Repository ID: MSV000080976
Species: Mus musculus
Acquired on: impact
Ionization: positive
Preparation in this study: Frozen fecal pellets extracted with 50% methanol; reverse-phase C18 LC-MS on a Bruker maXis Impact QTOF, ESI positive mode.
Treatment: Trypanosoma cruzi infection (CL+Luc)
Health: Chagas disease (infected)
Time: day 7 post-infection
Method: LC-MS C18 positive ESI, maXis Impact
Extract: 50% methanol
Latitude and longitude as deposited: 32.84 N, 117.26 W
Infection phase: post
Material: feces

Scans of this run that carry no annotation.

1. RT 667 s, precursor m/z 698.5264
117.0961[100%]; 431.2841[97%]; 447.2952[94%]; 679.4620[86%]; 460.3033[86%]; 489.3242[80%]; 175.1376[74%]; 505.3357[74%]; 409.2702[73%]; 433.2795[68%]; 438.2905[67%]; 491.3194[65%]; 389.2534[63%]; 563.3821[62%]; 402.2607[60%]; 621.4238[58%]; 607.4073[55%]; 665.4500[53%]

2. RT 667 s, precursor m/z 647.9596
117.0965[100%]; 563.3815[67%]; 409.2713[61%]; 133.0907[56%]; 504.3291[54%]; 645.1806[54%]; 468.3011[53%]; 644.6954[53%]; 395.2536[52%]; 467.8120[51%]; 175.1379[48%]; 621.4200[47%]; 467.3110[46%]; 496.3318[46%]; 505.3343[46%]; 461.2932[46%]; 439.2801[45%]; 157.1273[44%]

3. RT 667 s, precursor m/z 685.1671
682.4650[100%]; 682.1337[73%]; 447.2958[66%]; 682.8012[65%]; 679.4622[63%]; 505.3346[51%]; 117.0957[49%]; 467.3142[47%]; 682.2081[46%]; 621.4195[44%]; 409.2693[40%]; 389.2541[39%]; 175.1380[36%]; 563.3763[35%]; 438.2916[31%]; 496.3337[27%]; 683.1352[25%]; 681.9514[25%]

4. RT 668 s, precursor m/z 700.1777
117.0963[100%]; 447.2971[78%]; 505.3387[77%]; 433.2822[71%]; 491.3227[69%]; 679.4656[69%]; 563.3809[66%]; 460.3067[65%]; 175.1384[64%]; 389.2562[63%]; 607.4086[61%]; 467.3135[58%]; 621.4238[57%]; 431.2844[56%]; 665.4457[54%]; 375.2397[52%]; 489.3251[52%]; 409.2738[49%]

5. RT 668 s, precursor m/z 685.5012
682.4680[100%]; 505.3381[100%]; 679.4642[96%]; 447.2977[93%]; 563.3815[83%]; 621.4257[79%]; 438.2945[73%]; 409.2721[70%]; 389.2557[66%]; 496.3364[62%]; 117.0973[61%]; 467.3151[60%]; 175.1377[56%]; 682.1387[56%]; 380.2516[52%]; 233.1803[48%]; 682.8066[45%]; 525.3571[43%]

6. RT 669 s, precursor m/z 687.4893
438.2940[100%]; 679.4638[96%]; 447.2987[85%]; 389.2569[84%]; 467.3132[83%]; 117.0968[83%]; 409.2734[77%]; 621.4231[71%]; 563.3784[67%]; 505.3387[65%]; 496.3365[63%]; 380.2510[58%]; 175.1369[51%]; 525.3570[48%]; 496.8386[44%]; 438.7921[44%]; 467.8159[43%]; 409.7740[38%]

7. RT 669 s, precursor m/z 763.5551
117.0957[100%]; 175.1380[80%]; 99.0863[67%]; 157.1271[67%]; 505.3399[53%]; 438.2944[51%]; 233.1789[48%]; 447.3018[46%]; 739.4789[45%]; 760.1838[43%]; 389.2540[41%]; 737.5068[41%]; 115.0810[41%]; 679.4666[41%]; 467.3139[39%]; 621.4254[38%]; 526.3468[37%]; 439.2840[37%]

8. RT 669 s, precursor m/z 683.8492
679.4641[100%]; 447.2978[98%]; 563.3797[97%]; 505.3398[92%]; 621.4251[91%]; 438.2939[88%]; 409.2741[83%]; 467.3146[73%]; 389.2558[68%]; 117.0963[66%]; 175.1382[66%]; 496.3350[65%]; 682.1381[62%]; 380.2531[57%]; 525.3577[50%]; 186.1287[47%]; 233.1798[44%]; 467.8168[43%]

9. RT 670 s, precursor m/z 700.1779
117.0963[100%]; 447.2963[93%]; 505.3384[88%]; 491.3229[86%]; 621.4231[86%]; 433.2823[83%]; 665.4509[82%]; 389.2554[81%]; 563.3804[77%]; 175.1379[72%]; 679.4630[71%]; 431.2871[69%]; 460.3056[67%]; 438.2939[66%]; 467.3151[63%]; 489.3272[62%]; 409.2726[61%]; 607.4052[61%]

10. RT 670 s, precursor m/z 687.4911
447.2972[100%]; 467.3146[95%]; 409.2725[94%]; 679.4644[92%]; 438.2934[84%]; 505.3393[81%]; 380.2515[72%]; 563.3821[71%]; 621.4237[69%]; 496.3341[68%]; 389.2557[64%]; 525.3585[53%]; 117.0968[52%]; 467.8145[47%]; 175.1381[46%]; 438.7939[43%]; 554.3777[43%]; 409.7740[37%]

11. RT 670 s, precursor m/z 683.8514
505.3389[100%]; 447.2969[96%]; 438.2940[92%]; 467.3136[91%]; 679.4644[90%]; 621.4249[88%]; 389.2563[78%]; 563.3807[76%]; 496.3354[74%]; 409.2732[74%]; 380.2518[69%]; 117.0965[63%]; 175.1381[56%]; 525.3561[54%]; 680.4711[48%]; 233.1788[39%]; 467.8162[36%]; 438.7964[34%]

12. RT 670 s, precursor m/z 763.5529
117.0961[100%]; 175.1384[72%]; 737.5051[50%]; 233.1807[47%]; 157.1269[47%]; 505.3362[47%]; 679.4692[46%]; 438.2957[43%]; 563.3788[40%]; 468.3030[40%]; 621.4236[38%]; 467.3108[37%]; 409.2747[37%]; 449.2778[36%]; 389.2567[36%]; 186.1299[36%]; 87.0508[35%]; 439.2834[33%]

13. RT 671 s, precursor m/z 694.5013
117.0965[100%]; 175.1384[79%]; 447.2982[75%]; 491.3220[68%]; 233.1792[67%]; 563.3804[60%]; 157.1276[54%]; 505.3407[52%]; 607.4083[50%]; 108.0913[49%]; 549.3659[47%]; 438.2946[46%]; 665.4493[45%]; 433.2792[44%]; 692.4706[44%]; 389.2540[43%]; 679.4647[43%]; 692.2256[40%]

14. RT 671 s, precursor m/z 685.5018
447.2947[100%]; 679.4628[87%]; 621.4226[80%]; 505.3373[80%]; 563.3789[80%]; 389.2547[72%]; 117.0959[70%]; 438.2929[65%]; 467.3115[61%]; 409.2699[59%]; 496.3345[56%]; 380.2495[54%]; 175.1373[52%]; 438.7918[39%]; 525.3553[38%]; 409.7719[33%]; 233.1792[32%]; 680.4645[32%]

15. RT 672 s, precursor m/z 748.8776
117.0960[100%]; 175.1375[71%]; 447.2967[54%]; 505.3382[53%]; 679.4622[49%]; 417.2673[48%]; 233.1794[46%]; 157.1264[45%]; 389.2560[44%]; 621.4205[43%]; 737.5034[42%]; 115.0814[38%]; 695.4568[38%]; 475.3114[37%]; 746.1784[36%]; 453.2986[34%]; 496.3335[34%]; 637.4101[34%]

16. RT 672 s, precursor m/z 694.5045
175.1372[100%]; 117.0959[97%]; 692.4725[84%]; 505.3364[67%]; 447.2955[63%]; 233.1783[61%]; 621.4221[57%]; 389.2543[57%]; 563.3804[55%]; 433.2822[55%]; 679.4648[52%]; 665.4487[52%]; 491.3201[50%]; 692.2250[45%]; 375.2398[44%]; 549.3622[44%]; 186.1285[41%]; 409.2708[40%]

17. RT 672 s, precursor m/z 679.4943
447.2961[100%]; 505.3366[100%]; 117.0961[84%]; 563.3784[72%]; 175.1378[70%]; 389.2560[66%]; 621.4202[63%]; 467.3133[56%]; 409.2699[49%]; 438.2940[45%]; 233.1790[41%]; 157.1254[41%]; 496.3316[40%]; 525.3552[34%]; 108.0904[29%]; 157.1096[28%]; 87.0494[27%]; 331.2147[26%]

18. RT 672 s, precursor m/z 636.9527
87.0500[100%]; 431.2830[78%]; 226.9550[72%]; 482.3145[68%]; 395.2582[67%]; 518.3453[60%]; 117.0963[58%]; 476.2937[57%]; 511.3382[56%]; 634.4207[52%]; 158.9698[51%]; 534.3422[51%]; 433.2812[51%]; 467.3124[50%]; 504.3277[50%]; 402.2722[50%]; 505.3298[50%]; 177.1153[50%]

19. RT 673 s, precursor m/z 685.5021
447.2954[100%]; 679.4620[91%]; 505.3363[87%]; 438.2898[81%]; 389.2530[78%]; 621.4189[77%]; 563.3777[73%]; 409.2697[64%]; 467.3118[62%]; 117.0958[59%]; 380.2489[58%]; 496.3314[54%]; 175.1371[47%]; 525.3525[37%]; 680.4655[34%]; 467.8136[33%]; 438.7909[31%]; 186.1284[29%]

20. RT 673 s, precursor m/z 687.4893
447.2950[100%]; 409.2696[96%]; 438.2917[96%]; 679.4623[90%]; 467.3114[86%]; 496.3332[79%]; 621.4196[78%]; 563.3777[76%]; 505.3361[74%]; 389.2538[73%]; 380.2498[66%]; 525.3539[54%]; 438.7934[52%]; 117.0963[51%]; 467.8131[44%]; 409.7712[41%]; 685.7079[39%]; 175.1370[39%]

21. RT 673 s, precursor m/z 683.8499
447.2949[100%]; 679.4620[95%]; 505.3371[92%]; 438.2907[85%]; 389.2540[82%]; 563.3795[78%]; 621.4205[78%]; 467.3131[77%]; 409.2696[71%]; 496.3317[63%]; 117.0960[61%]; 380.2502[51%]; 525.3542[47%]; 175.1366[47%]; 680.4646[44%]; 313.2015[38%]; 467.8130[36%]; 438.7924[32%]

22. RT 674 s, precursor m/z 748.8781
117.0956[100%]; 447.2971[65%]; 175.1366[61%]; 679.4611[54%]; 621.4177[51%]; 504.3296[49%]; 233.1790[48%]; 157.1271[48%]; 438.2926[47%]; 737.4988[44%]; 446.2866[40%]; 563.3799[40%]; 496.3319[38%]; 475.3101[38%]; 505.3342[38%]; 463.2893[38%]; 99.0854[37%]; 467.3101[35%]

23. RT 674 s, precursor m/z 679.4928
447.2941[100%]; 505.3354[77%]; 117.0960[77%]; 563.3788[65%]; 389.2529[62%]; 175.1367[61%]; 621.4200[60%]; 409.2686[49%]; 233.1777[43%]; 438.2912[43%]; 467.3130[39%]; 380.2499[33%]; 157.1261[33%]; 525.3528[32%]; 99.0852[30%]; 496.3325[28%]; 331.2118[26%]; 115.0802[26%]

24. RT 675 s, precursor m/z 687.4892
438.2898[100%]; 679.4619[98%]; 447.2948[95%]; 409.2692[85%]; 467.3116[83%]; 621.4198[82%]; 389.2535[78%]; 505.3351[76%]; 563.3788[74%]; 380.2484[67%]; 496.3317[66%]; 117.0961[54%]; 525.3539[49%]; 496.8339[44%]; 438.7914[44%]; 680.4647[41%]; 175.1375[40%]; 409.7703[38%]

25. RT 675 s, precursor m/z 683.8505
447.2947[100%]; 679.4605[91%]; 438.2908[90%]; 409.2698[83%]; 505.3349[83%]; 621.4183[81%]; 389.2539[76%]; 563.3770[76%]; 467.3115[76%]; 496.3307[66%]; 380.2480[57%]; 117.0960[52%]; 175.1372[52%]; 525.3533[51%]; 680.4655[38%]; 438.7925[38%]; 351.2281[36%]; 467.8138[35%]

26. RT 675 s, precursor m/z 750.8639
117.0966[100%]; 447.2941[76%]; 467.3102[75%]; 504.3299[70%]; 475.3094[70%]; 175.1369[64%]; 621.4199[63%]; 409.2678[59%]; 505.3376[55%]; 388.2454[54%]; 446.2887[54%]; 438.2899[52%]; 496.3329[52%]; 563.3789[51%]; 679.4634[51%]; 533.3537[51%]; 417.2650[50%]; 405.2487[49%]

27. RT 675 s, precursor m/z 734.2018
117.0961[100%]; 686.8012[94%]; 175.1366[93%]; 621.4227[93%]; 389.2543[90%]; 447.2942[84%]; 651.4319[83%]; 563.3790[83%]; 419.2638[80%]; 679.4568[79%]; 687.1414[77%]; 709.4724[75%]; 482.3154[72%]; 157.1272[67%]; 467.3112[67%]; 453.2950[66%]; 409.2736[66%]; 505.3340[66%]

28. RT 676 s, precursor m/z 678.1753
447.2954[100%]; 674.6983[93%]; 674.9512[81%]; 117.0960[81%]; 505.3374[71%]; 563.3787[64%]; 467.3102[64%]; 175.1371[61%]; 389.2534[60%]; 438.2927[54%]; 409.2705[52%]; 675.2013[50%]; 496.3304[49%]; 621.4169[47%]; 157.1267[44%]; 380.2487[40%]; 525.3536[37%]; 233.1788[35%]

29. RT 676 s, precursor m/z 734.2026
117.0961[100%]; 175.1375[73%]; 447.2959[63%]; 679.4624[63%]; 438.2877[61%]; 505.3391[59%]; 686.8097[58%]; 709.4713[52%]; 157.1264[52%]; 482.3160[50%]; 621.4219[50%]; 535.3479[49%]; 687.1387[49%]; 651.4304[49%]; 115.0808[48%]; 563.3782[47%]; 453.2975[47%]; 511.3376[46%]

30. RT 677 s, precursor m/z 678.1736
674.9497[100%]; 117.0959[98%]; 467.3115[98%]; 674.7045[89%]; 447.2949[86%]; 675.2028[81%]; 175.1373[80%]; 505.3382[78%]; 409.2707[72%]; 389.2523[71%]; 621.4227[68%]; 438.2916[66%]; 380.2504[62%]; 496.3334[56%]; 563.3790[56%]; 525.3551[44%]; 467.8119[41%]; 351.2282[39%]

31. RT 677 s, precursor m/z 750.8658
117.0965[100%]; 475.3090[95%]; 446.2884[94%]; 389.2520[76%]; 467.3118[76%]; 533.3512[75%]; 417.2682[75%]; 563.3798[75%]; 737.5064[74%]; 447.2930[70%]; 504.3305[69%]; 505.3370[68%]; 409.2698[65%]; 621.4160[64%]; 175.1373[62%]; 496.3330[61%]; 533.8542[59%]; 438.2915[59%]

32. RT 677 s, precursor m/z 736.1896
453.2975[100%]; 424.2768[100%]; 482.3195[97%]; 395.2550[94%]; 540.3588[91%]; 467.3117[90%]; 687.1416[87%]; 117.0965[86%]; 438.2910[80%]; 409.2710[79%]; 419.2664[78%]; 679.4615[77%]; 621.4227[74%]; 447.2971[73%]; 175.1362[71%]; 511.3393[69%]; 505.3383[66%]; 709.4750[65%]

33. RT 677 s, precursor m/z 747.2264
117.0960[100%]; 737.5025[91%]; 175.1376[86%]; 447.2949[80%]; 504.3313[75%]; 679.4626[72%]; 467.3128[68%]; 417.2657[67%]; 438.2919[66%]; 409.2709[66%]; 233.1792[66%]; 505.3370[62%]; 563.3782[62%]; 621.4210[59%]; 475.3142[59%]; 389.2545[57%]; 157.1276[57%]; 637.4143[57%]

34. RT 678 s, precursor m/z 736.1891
482.3167[100%]; 395.2552[94%]; 438.2914[93%]; 709.4705[89%]; 117.0954[88%]; 447.2979[85%]; 511.3380[85%]; 424.2769[82%]; 409.2719[78%]; 453.2974[76%]; 496.3350[72%]; 621.4210[68%]; 389.2545[68%]; 505.3387[68%]; 380.2492[68%]; 679.4656[66%]; 477.3048[66%]; 467.3132[65%]

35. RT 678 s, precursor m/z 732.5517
117.0960[100%]; 175.1372[79%]; 505.3367[72%]; 389.2557[71%]; 419.2651[70%]; 511.3420[68%]; 679.4622[67%]; 482.3195[65%]; 453.2977[64%]; 651.4319[61%]; 409.2715[59%]; 438.2931[57%]; 424.2745[56%]; 540.3609[56%]; 709.4735[56%]; 447.2962[53%]; 467.3126[53%]; 535.3535[53%]

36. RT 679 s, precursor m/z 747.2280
175.1381[100%]; 475.3115[92%]; 117.0970[90%]; 409.2699[85%]; 446.2885[83%]; 563.3785[81%]; 438.2933[80%]; 467.3138[80%]; 447.2982[80%]; 505.3381[74%]; 417.2682[71%]; 157.1267[67%]; 504.3311[67%]; 679.4620[64%]; 533.3524[62%]; 562.3764[60%]; 496.3318[59%]; 233.1788[58%]

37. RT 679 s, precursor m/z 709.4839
687.1428[100%]; 686.8061[75%]; 687.4765[64%]; 687.8093[36%]; 706.4876[33%]; 706.1542[25%]; 706.8218[21%]; 705.8183[13%]; 688.1418[11%]; 707.7254[11%]; 707.1576[7%]; 707.4717[7%]; 707.9703[7%]

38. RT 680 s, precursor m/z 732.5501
117.0962[100%]; 453.2976[80%]; 482.3182[80%]; 438.2921[77%]; 175.1380[75%]; 409.2702[69%]; 511.3374[65%]; 467.3106[62%]; 424.2776[61%]; 709.4744[58%]; 535.3472[57%]; 679.4618[55%]; 447.2956[53%]; 540.3609[53%]; 505.3375[52%]; 389.2550[52%]; 496.3319[50%]; 593.3906[50%]

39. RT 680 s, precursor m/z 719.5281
117.0959[100%]; 679.4629[68%]; 621.4227[67%]; 505.3371[65%]; 175.1381[64%]; 447.2940[61%]; 716.4932[59%]; 233.1785[55%]; 665.4466[51%]; 563.3830[50%]; 491.3224[48%]; 389.2556[48%]; 431.2843[48%]; 433.2803[47%]; 518.3466[46%]; 716.1600[45%]; 409.2704[40%]; 716.8300[39%]

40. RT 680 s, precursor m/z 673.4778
117.0966[100%]; 175.1375[69%]; 447.2939[58%]; 505.3352[52%]; 108.0923[49%]; 621.4155[47%]; 115.0792[44%]; 563.3809[39%]; 389.2519[38%]; 99.0860[37%]; 233.1770[36%]; 670.4480[35%]; 133.0909[34%]; 87.0509[31%]; 670.9494[30%]; 446.2833[30%]; 669.9337[30%]; 432.2778[29%]

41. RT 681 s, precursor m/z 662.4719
133.0927[100%]; 660.1893[96%]; 117.0966[95%]; 475.3040[75%]; 461.2904[71%]; 660.4475[70%]; 505.3279[62%]; 519.3377[60%]; 659.9398[60%]; 446.2833[59%]; 374.2334[59%]; 151.0901[56%]; 511.3360[55%]; 577.3666[54%]; 526.3456[53%]; 599.3926[53%]; 175.1358[52%]; 177.1172[51%]

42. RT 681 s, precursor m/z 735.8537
117.0961[100%]; 467.3116[83%]; 453.2982[80%]; 424.2761[77%]; 447.2946[75%]; 482.3174[74%]; 438.2908[71%]; 621.4197[67%]; 679.4623[66%]; 511.3376[64%]; 505.3380[62%]; 419.2661[62%]; 709.4699[61%]; 409.2703[61%]; 563.3787[60%]; 395.2542[60%]; 540.3573[57%]; 496.3316[56%]

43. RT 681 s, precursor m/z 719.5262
447.2927[100%]; 431.2819[89%]; 117.0961[85%]; 505.3361[83%]; 679.4616[78%]; 460.3033[78%]; 467.3094[76%]; 175.1378[75%]; 563.3772[75%]; 621.4197[72%]; 438.2910[72%]; 433.2778[71%]; 607.4026[71%]; 389.2510[66%]; 402.2626[62%]; 375.2370[62%]; 409.2699[60%]; 665.4460[58%]

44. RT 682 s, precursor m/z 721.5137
460.3064[100%]; 117.0953[88%]; 467.3115[87%]; 431.2852[84%]; 438.2910[84%]; 447.2940[77%]; 496.3315[75%]; 518.3419[73%]; 409.2678[72%]; 433.2806[71%]; 679.4619[69%]; 489.3238[67%]; 175.1367[65%]; 621.4166[64%]; 525.3558[63%]; 373.2413[60%]; 505.3363[59%]; 380.2481[58%]

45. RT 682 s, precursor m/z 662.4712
117.0962[100%]; 133.0897[66%]; 548.3603[58%]; 447.2968[50%]; 475.3094[46%]; 417.2645[40%]; 497.3210[40%]; 511.3371[39%]; 562.3783[39%]; 233.1808[39%]; 424.2776[38%]; 115.0800[37%]; 403.2573[36%]; 410.2594[36%]; 595.3685[35%]; 606.3989[35%]; 504.3279[34%]; 490.3122[33%]

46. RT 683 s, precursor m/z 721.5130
117.0955[100%]; 431.2835[98%]; 467.3113[97%]; 460.3044[93%]; 409.2684[90%]; 438.2908[86%]; 389.2559[85%]; 679.4573[82%]; 489.3214[80%]; 447.2944[80%]; 621.4167[79%]; 547.3665[77%]; 433.2797[74%]; 496.3314[70%]; 175.1379[68%]; 563.3751[67%]; 665.4496[65%]; 518.3433[64%]

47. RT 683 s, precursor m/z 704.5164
701.4811[100%]; 701.8182[93%]; 702.1512[82%]; 117.0967[44%]; 563.3821[42%]; 389.2542[42%]; 467.3130[40%]; 702.4863[39%]; 621.4218[39%]; 702.9778[37%]; 438.2902[36%]; 447.2963[34%]; 409.2701[34%]; 679.4633[33%]; 505.3381[32%]; 175.1370[30%]; 687.1436[30%]; 525.3531[28%]

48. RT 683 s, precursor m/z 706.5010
687.1412[100%]; 686.8086[89%]; 438.2903[87%]; 447.2949[75%]; 467.3121[73%]; 117.0960[68%]; 703.2268[67%]; 703.4792[65%]; 621.4195[65%]; 505.3383[61%]; 496.3306[61%]; 687.4722[59%]; 563.3759[57%]; 409.2713[57%]; 525.3521[52%]; 389.2505[50%]; 679.4600[49%]; 175.1375[48%]

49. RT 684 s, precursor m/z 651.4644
453.2967[100%]; 649.4261[100%]; 175.1369[94%]; 454.2933[88%]; 496.3349[87%]; 648.9404[87%]; 475.3062[86%]; 417.2652[86%]; 511.3372[85%]; 649.1865[82%]; 649.6832[81%]; 526.8413[80%]; 648.4346[80%]; 409.2736[79%]; 467.8119[74%]; 410.2610[73%]; 468.2996[73%]; 447.3001[71%]

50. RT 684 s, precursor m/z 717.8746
117.0963[100%]; 460.3051[96%]; 563.3788[85%]; 679.4620[81%]; 621.4187[79%]; 491.3225[74%]; 665.4433[72%]; 467.3127[68%]; 389.2548[68%]; 505.3362[68%]; 489.3248[66%]; 409.2714[66%]; 175.1374[65%]; 431.2827[65%]; 447.2962[63%]; 375.2389[62%]; 438.2913[62%]; 402.2610[59%]

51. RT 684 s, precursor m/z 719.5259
447.2940[100%]; 431.2839[92%]; 175.1371[89%]; 117.0959[86%]; 679.4611[85%]; 460.3014[84%]; 389.2531[82%]; 433.2789[79%]; 505.3368[79%]; 491.3217[79%]; 157.1263[74%]; 467.3145[74%]; 489.3207[71%]; 438.2899[70%]; 549.3627[70%]; 409.2729[68%]; 518.3456[63%]; 665.4449[60%]

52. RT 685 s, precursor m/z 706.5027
438.2916[100%]; 447.2962[97%]; 467.3117[93%]; 679.4597[91%]; 563.3797[90%]; 621.4205[89%]; 409.2712[88%]; 505.3366[77%]; 389.2543[76%]; 117.0956[64%]; 496.3304[60%]; 186.1277[58%]; 380.2504[58%]; 496.8314[57%]; 525.3519[57%]; 175.1375[56%]; 686.8047[53%]; 703.4749[51%]

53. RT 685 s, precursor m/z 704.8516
447.2945[100%]; 505.3353[91%]; 679.4636[77%]; 467.3130[75%]; 409.2703[75%]; 389.2525[68%]; 563.3810[68%]; 438.2899[65%]; 496.3325[58%]; 117.0958[57%]; 621.4210[56%]; 380.2495[53%]; 701.8126[53%]; 703.2248[51%]; 467.8117[47%]; 438.7925[47%]; 525.3525[42%]; 554.3724[41%]

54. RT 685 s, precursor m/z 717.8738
175.1378[100%]; 431.2811[98%]; 117.0962[94%]; 438.2944[92%]; 447.2945[90%]; 621.4195[86%]; 505.3349[85%]; 409.2689[84%]; 518.3463[83%]; 389.2538[81%]; 402.2632[80%]; 433.2780[79%]; 679.4625[79%]; 460.3039[76%]; 665.4443[76%]; 380.2485[74%]; 491.3216[72%]; 467.3127[72%]

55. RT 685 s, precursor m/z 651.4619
562.3713[100%]; 540.3579[83%]; 446.2855[79%]; 533.3506[79%]; 417.2674[74%]; 175.1372[72%]; 117.0956[72%]; 453.2938[70%]; 475.3110[68%]; 505.3353[65%]; 649.4327[64%]; 504.8351[62%]; 525.3564[61%]; 482.3160[61%]; 432.2754[60%]; 563.3736[60%]; 649.1790[58%]; 497.3243[57%]

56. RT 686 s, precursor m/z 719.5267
117.0949[100%]; 505.3339[69%]; 665.4433[66%]; 447.2919[64%]; 433.2782[62%]; 460.3021[61%]; 431.2800[61%]; 409.2669[60%]; 489.3186[58%]; 175.1359[57%]; 679.4592[56%]; 563.3745[56%]; 621.4176[54%]; 491.3195[53%]; 607.4009[48%]; 389.2495[48%]; 496.3297[47%]; 375.2359[47%]

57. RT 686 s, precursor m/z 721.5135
409.2671[100%]; 431.2811[84%]; 489.3224[84%]; 447.2933[80%]; 467.3095[80%]; 433.2767[79%]; 460.3012[78%]; 438.2880[74%]; 402.2595[73%]; 117.0954[71%]; 525.3506[69%]; 679.4547[68%]; 496.3310[67%]; 505.3330[66%]; 518.3426[63%]; 621.4168[62%]; 665.4421[59%]; 389.2500[58%]

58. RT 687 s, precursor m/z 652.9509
651.4420[100%]; 454.2839[28%]; 424.2728[28%]; 511.3273[27%]; 446.2857[26%]; 409.2663[26%]; 482.3163[26%]; 555.3702[26%]; 548.3600[26%]; 496.3298[25%]; 467.3132[25%]; 563.3600[24%]; 475.3049[24%]; 526.3412[22%]; 417.2644[21%]; 439.2880[21%]; 157.1265[21%]; 606.4009[21%]

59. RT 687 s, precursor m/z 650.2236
511.3336[100%]; 648.4294[96%]; 525.3527[84%]; 647.4183[82%]; 117.0945[77%]; 454.2810[73%]; 526.3416[73%]; 533.3481[71%]; 389.2515[70%]; 431.2797[70%]; 496.3303[69%]; 388.2374[68%]; 409.2670[67%]; 540.3593[67%]; 367.2223[66%]; 403.2528[66%]; 563.3672[66%]; 599.3859[66%]

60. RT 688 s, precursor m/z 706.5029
438.2902[100%]; 447.2931[99%]; 467.3109[95%]; 679.4603[86%]; 409.2686[83%]; 496.3317[80%]; 505.3334[78%]; 389.2517[78%]; 563.3776[76%]; 621.4189[69%]; 380.2484[66%]; 525.3522[66%]; 467.8138[57%]; 117.0958[56%]; 496.8329[44%]; 313.2011[41%]; 175.1374[39%]; 438.7911[38%]

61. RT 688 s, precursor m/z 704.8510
679.4567[100%]; 447.2950[94%]; 467.3095[91%]; 438.2891[90%]; 505.3346[86%]; 563.3754[82%]; 409.2683[82%]; 621.4191[78%]; 389.2527[76%]; 117.0949[75%]; 496.3308[71%]; 380.2488[58%]; 525.3508[56%]; 467.8120[51%]; 175.1368[48%]; 496.8330[44%]; 554.3746[42%]; 680.4621[40%]

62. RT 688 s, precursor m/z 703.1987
438.2884[100%]; 679.4581[100%]; 467.3085[98%]; 447.2935[95%]; 505.3344[94%]; 409.2688[89%]; 496.3298[85%]; 389.2529[84%]; 563.3740[71%]; 621.4167[71%]; 380.2475[67%]; 117.0955[60%]; 175.1364[57%]; 525.3527[53%]; 438.7918[44%]; 496.8355[44%]; 467.8117[40%]; 351.2273[40%]

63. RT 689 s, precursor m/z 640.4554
511.3352[100%]; 504.3276[85%]; 482.3128[83%]; 446.2880[71%]; 503.3242[69%]; 417.2672[65%]; 467.3133[61%]; 403.2487[61%]; 525.3486[59%]; 424.2728[57%]; 540.3574[57%]; 490.3167[55%]; 638.1676[55%]; 460.3015[55%]; 175.1358[52%]; 563.3774[52%]; 627.4140[52%]; 533.3482[52%]

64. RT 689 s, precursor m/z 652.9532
651.4468[100%]; 117.0947[48%]; 424.2734[48%]; 431.2816[48%]; 504.3250[46%]; 525.3503[45%]; 496.8347[42%]; 583.3945[41%]; 438.2884[40%]; 388.2408[40%]; 621.4163[39%]; 467.3082[38%]; 447.2928[36%]; 496.3254[34%]; 577.3770[34%]; 475.3120[34%]; 555.3658[34%]; 584.3909[31%]

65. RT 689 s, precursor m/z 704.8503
679.4598[100%]; 447.2942[95%]; 409.2695[86%]; 438.2893[84%]; 467.3108[84%]; 563.3766[83%]; 505.3347[82%]; 621.4199[81%]; 389.2534[80%]; 496.3301[78%]; 525.3535[58%]; 117.0956[58%]; 380.2479[55%]; 175.1369[52%]; 467.8130[41%]; 554.3729[40%]; 438.7913[39%]; 409.7724[34%]

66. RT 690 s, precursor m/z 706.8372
438.2902[100%]; 467.3105[92%]; 679.4617[89%]; 496.3313[88%]; 447.2949[86%]; 409.2698[83%]; 621.4187[77%]; 505.3355[74%]; 389.2533[68%]; 563.3769[68%]; 380.2495[68%]; 525.3528[61%]; 438.7926[59%]; 467.8117[51%]; 117.0956[51%]; 496.8318[46%]; 175.1363[44%]; 554.3721[43%]

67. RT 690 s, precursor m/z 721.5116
460.3036[100%]; 431.2816[87%]; 467.3097[85%]; 117.0961[83%]; 438.2932[82%]; 409.2679[82%]; 489.3242[79%]; 447.2935[69%]; 389.2529[67%]; 679.4581[67%]; 433.2804[62%]; 518.3471[62%]; 563.3760[61%]; 505.3375[60%]; 665.4465[59%]; 380.2500[59%]; 621.4197[55%]; 402.2615[54%]

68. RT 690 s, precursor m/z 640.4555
453.2944[100%]; 555.3586[87%]; 419.2642[84%]; 489.3257[80%]; 467.3064[75%]; 447.2881[73%]; 638.1771[72%]; 460.3034[70%]; 424.2765[68%]; 569.3776[68%]; 417.2773[66%]; 438.2928[63%]; 475.3140[61%]; 637.4246[61%]; 548.3508[60%]; 233.1794[57%]; 505.3299[57%]; 415.2758[56%]

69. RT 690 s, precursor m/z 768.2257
175.1361[100%]; 117.0963[95%]; 533.3497[79%]; 438.2921[74%]; 563.3787[73%]; 446.2864[68%]; 721.1549[68%]; 475.3085[67%]; 447.2962[66%]; 679.4594[65%]; 157.1274[65%]; 737.5059[61%]; 405.2487[60%]; 753.5042[59%]; 389.2563[58%]; 505.3390[56%]; 99.0854[51%]; 87.0500[49%]

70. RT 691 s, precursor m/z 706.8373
438.2901[100%]; 467.3104[94%]; 447.2943[89%]; 496.3311[88%]; 409.2697[84%]; 679.4609[84%]; 505.3346[75%]; 621.4188[70%]; 563.3762[69%]; 389.2520[67%]; 380.2487[66%]; 525.3508[56%]; 117.0957[50%]; 496.8333[44%]; 467.8126[43%]; 438.7925[39%]; 409.7711[39%]; 554.3732[38%]

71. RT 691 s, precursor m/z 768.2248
117.0955[100%]; 175.1366[92%]; 157.1243[75%]; 533.3498[69%]; 475.3041[60%]; 563.3803[60%]; 504.3309[58%]; 446.2842[58%]; 753.4968[57%]; 447.2918[52%]; 621.4191[52%]; 233.1777[49%]; 496.3335[49%]; 721.1613[48%]; 505.3348[47%]; 417.2697[45%]; 467.3099[45%]; 737.5059[44%]

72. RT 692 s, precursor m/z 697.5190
447.2939[100%]; 505.3344[90%]; 389.2511[77%]; 496.3322[73%]; 621.4172[70%]; 117.0950[70%]; 438.2901[69%]; 409.2700[65%]; 175.1369[64%]; 380.2462[60%]; 467.3088[52%]; 563.3776[52%]; 679.4572[49%]; 115.0803[46%]; 467.8094[39%]; 554.3700[37%]; 233.1761[36%]; 99.0849[35%]

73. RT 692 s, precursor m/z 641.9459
640.4098[100%]; 438.2865[66%]; 518.3467[64%]; 447.2933[64%]; 424.2717[50%]; 547.3658[48%]; 496.3289[47%]; 540.8567[46%]; 511.3348[44%]; 563.3710[43%]; 431.2805[42%]; 482.3177[40%]; 453.2999[40%]; 540.3527[39%]; 389.2477[39%]; 526.3455[39%]; 489.3215[39%]; 432.2736[39%]

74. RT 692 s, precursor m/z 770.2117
504.3296[100%]; 475.3072[88%]; 446.2845[87%]; 467.3081[82%]; 438.2932[77%]; 505.3351[73%]; 389.2500[69%]; 737.5057[65%]; 621.4193[65%]; 721.1688[64%]; 525.3514[64%]; 447.2945[63%]; 496.3342[60%]; 388.2448[60%]; 186.1279[59%]; 533.3515[59%]; 409.2667[57%]; 679.4617[54%]
